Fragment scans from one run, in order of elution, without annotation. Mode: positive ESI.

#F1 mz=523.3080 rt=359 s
(89.060 13); (133.087 14); (327.200 13); (368.354 100)
(369.355 20); (481.295 78); (481.334 35); (482.293 29)
(483.241 14); (483.311 88); (483.344 13); (484.318 26)
(485.321 12); (491.315 27)

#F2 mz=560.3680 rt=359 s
(301.254 15); (332.091 20); (361.234 36); (521.231 14)
(521.288 100); (522.244 44); (523.309 31); (527.345 21)
(530.330 24); (531.335 15); (543.320 17); (544.317 18)
(544.363 51); (545.371 17)

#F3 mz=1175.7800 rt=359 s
(573.289 38); (574.287 54); (575.306 68); (623.383 29)
(764.200 17); (801.435 23); (802.416 22); (803.431 100)
(804.434 21); (971.550 20); (989.559 27); (1060.572 24)
(1115.678 25); (1173.675 98)

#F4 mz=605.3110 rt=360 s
(109.101 9); (297.134 10); (298.141 27); (299.151 13)
(300.149 6); (408.215 15); (410.230 8); (446.121 11)
(537.255 8); (551.337 6); (573.294 61); (574.298 20)
(575.307 33); (605.320 100)

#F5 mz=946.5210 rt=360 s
(140.067 18); (188.063 24); (207.165 19); (367.077 73)
(377.321 40); (378.324 24); (395.074 100); (396.079 26)
(513.342 18); (534.146 21); (811.503 17); (915.411 19)
(928.455 19); (929.463 20)

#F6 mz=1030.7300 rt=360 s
(180.137 23); (226.146 33); (244.153 22); (520.091 65)
(521.090 59); (522.093 20); (536.079 23); (617.166 23)
(634.158 87); (635.158 68); (635.187 52); (636.146 100)
(638.159 27); (1030.740 24)

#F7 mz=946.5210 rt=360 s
(140.071 85); (213.164 28); (313.277 20); (367.081 85)
(375.303 32); (377.318 45); (378.332 18); (395.074 100)
(552.172 24); (591.267 24); (711.305 17); (811.486 22)
(914.419 19); (930.472 20)

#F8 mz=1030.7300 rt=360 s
(133.100 21); (226.144 37); (377.310 24); (520.092 91)
(521.087 51); (536.082 25); (591.138 17); (634.156 89)
(635.161 100); (636.135 95); (636.179 34); (637.121 21)
(637.158 19); (637.196 23)

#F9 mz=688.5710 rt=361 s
(184.074 7); (185.073 1); (374.093 1); (688.566 100)

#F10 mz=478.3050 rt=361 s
(353.209 22); (371.217 20); (372.218 8); (418.312 100)
(419.316 31); (436.326 16); (437.304 13); (439.283 24)
(445.292 8); (446.307 69); (447.288 22); (447.314 25)
(463.276 8); (464.314 18)

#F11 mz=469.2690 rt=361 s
(287.255 12); (337.275 30); (343.284 14); (431.257 100)
(431.309 15); (432.261 9); (437.287 10); (451.274 10)
(453.302 13)

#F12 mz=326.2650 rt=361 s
(133.087 14); (145.105 14); (149.127 14); (183.113 17)
(215.888 25); (216.890 17); (243.882 19); (268.977 34)
(285.099 100); (285.184 23); (308.298 14); (309.078 31)
(309.284 37); (326.269 37)

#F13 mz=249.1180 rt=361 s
(157.103 56); (192.982 77); (193.100 36); (195.110 35)
(195.119 100); (207.032 38); (207.118 86); (208.126 44)
(209.135 90); (221.133 34); (233.133 62); (234.139 81)
(235.150 78); (237.168 49)

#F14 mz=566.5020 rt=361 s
(154.088 33); (172.098 100); (180.103 21); (294.277 62)
(368.352 24); (394.402 93); (395.409 27); (422.271 22)
(452.097 26); (495.309 23); (525.300 35); (525.327 37)
(526.313 43); (527.341 43)

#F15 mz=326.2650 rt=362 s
(199.150 31); (243.885 45); (265.197 33); (266.996 41)
(268.981 45); (269.148 32); (283.161 50); (284.293 31)
(285.105 100); (285.189 55); (286.107 38); (297.141 41)
(309.082 47); (309.221 54)

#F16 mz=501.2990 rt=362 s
(276.265 33); (457.302 55); (459.283 20); (459.309 22)
(461.253 28); (461.302 47); (462.271 25); (463.282 100)
(463.327 41); (463.357 49); (482.305 23)

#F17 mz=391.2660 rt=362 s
(173.096 6); (249.163 5); (265.157 8); (266.167 4)
(267.173 15); (269.156 6); (270.165 5); (303.205 4)
(321.219 4); (340.262 5); (358.275 100); (359.277 35)
(373.288 6); (375.301 6)

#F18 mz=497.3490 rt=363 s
(217.131 31); (231.147 47); (236.148 72); (244.156 29)
(244.193 34); (245.202 66); (426.286 67); (439.332 50)
(459.283 27); (479.362 100); (480.355 42); (480.372 87)
(481.292 52); (481.377 40)

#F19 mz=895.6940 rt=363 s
(894.672 1); (895.655 100); (895.758 1)

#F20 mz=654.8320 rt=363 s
(76.037 13); (123.118 11); (127.111 12); (133.103 19)
(151.112 20); (180.140 24); (226.144 100); (244.155 26)
(252.083 18); (279.003 50); (280.996 16); (405.108 11)
(429.175 16); (459.279 13)

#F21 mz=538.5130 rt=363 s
(408.420 48); (409.421 13); (415.298 100); (416.301 11)
(447.322 68); (477.329 6); (478.340 15); (496.305 7)
(497.283 6); (497.323 29); (498.320 7); (499.304 18)
(501.187 10); (523.324 6)

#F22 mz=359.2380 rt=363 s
(133.100 12); (159.124 9); (174.114 11); (195.124 9)
(216.103 8); (223.116 8); (235.143 14); (245.198 29)
(305.219 10); (340.264 76); (341.264 15); (342.249 8)
(346.115 8); (359.243 100)

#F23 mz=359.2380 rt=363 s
(211.151 6); (226.048 5); (235.145 6); (237.163 4)
(245.195 6); (267.180 4); (275.253 3); (278.244 5)
(289.196 7); (317.264 4); (340.266 7); (341.012 7)
(343.242 5); (359.240 100)

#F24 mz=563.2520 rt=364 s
(376.310 100); (408.427 36); (523.306 40); (525.308 35)
(525.340 39); (525.371 44)

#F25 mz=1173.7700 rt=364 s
(109.100 26); (152.115 15); (573.288 76); (574.295 26)
(575.303 100); (623.381 40); (801.427 58); (803.444 81)
(971.559 37); (972.568 15); (987.540 23); (989.560 38)
(1059.580 31); (1115.665 43)

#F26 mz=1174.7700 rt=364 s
(371.166 12); (573.285 46); (575.302 100); (576.309 23)
(623.375 32); (801.425 25); (803.441 69); (804.438 23)
(971.564 18); (987.555 12); (989.561 24); (990.563 13)
(1059.573 21); (1115.674 14)

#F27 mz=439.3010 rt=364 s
(97.064 5); (109.066 6); (273.195 25); (383.342 8)
(399.361 100); (400.362 34); (400.378 10); (401.374 6)
(407.285 9); (407.304 5); (408.295 7); (411.338 11)
(421.304 9); (422.316 5)

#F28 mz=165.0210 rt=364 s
(124.956 32); (127.054 100); (145.059 13); (145.069 15)
(152.063 74); (153.069 30)

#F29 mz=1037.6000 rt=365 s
(375.302 31); (376.313 19); (377.313 20); (394.325 39)
(395.331 22); (396.328 20); (423.079 17); (548.152 25)
(566.163 21); (570.156 16); (576.148 78); (577.150 18)
(594.161 100); (595.169 33)

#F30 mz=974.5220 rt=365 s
(226.172 22); (250.172 18); (251.179 11); (253.196 8)
(272.092 15); (296.251 10); (330.133 9); (331.075 9)
(375.308 10); (376.312 87); (377.318 100); (378.332 13)
(554.167 13); (580.143 14)

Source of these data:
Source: Lecanicillium psalliotae
Acquired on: Xevo TQ MS
Study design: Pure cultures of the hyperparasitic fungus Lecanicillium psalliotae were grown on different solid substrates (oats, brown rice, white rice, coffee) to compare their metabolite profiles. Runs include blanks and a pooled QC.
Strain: H35
Medium: brown rice
Project: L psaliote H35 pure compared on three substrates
